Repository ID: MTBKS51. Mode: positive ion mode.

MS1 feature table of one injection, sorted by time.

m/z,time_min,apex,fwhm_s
878.236,5.89,4.1e1,4
121.101,5.89,3.9e1,6
478.110,5.89,9.5e1,5
454.071,5.89,4.7e1,6
955.188,5.90,6.2e1,5
714.258,5.90,5.4e1,7
899.192,5.90,5.1e1,4
535.024,5.90,4.2e1,8
837.318,5.91,1.2e2,7
474.145,5.91,1.0e2,5
380.142,5.91,4.4e1,7
436.103,5.91,4.3e1,7
317.042,5.91,4.3e1,5
186.128,5.91,4.2e1,5
202.124,5.92,1.5e2,8
335.054,5.92,4.7e1,17
531.017,5.92,4.2e1,7
534.023,5.93,1.5e2,6
170.098,5.93,3.9e1,7
619.251,5.94,5.0e1,5
128.953,5.94,6.0e1,5
516.055,5.94,5.3e1,5
423.114,5.94,4.3e1,7
369.107,5.97,9.5e1,6
186.954,5.98,6.8e1,8
635.246,5.98,5.1e1,8
325.102,5.99,7.1e1,4
154.986,5.99,4.7e1,14
525.175,6.16,3.9e1,6
823.304,6.16,9.2e1,9
154.985,6.18,4.7e1,6
824.296,6.18,4.1e1,3
824.320,6.19,4.1e1,6
575.167,6.21,4.4e1,5
575.158,6.25,4.8e1,4
209.152,6.28,6.2e1,5
503.307,6.31,5.4e1,8
677.256,6.31,4.5e1,7
154.988,6.32,4.9e1,14
560.215,6.32,6.3e1,7
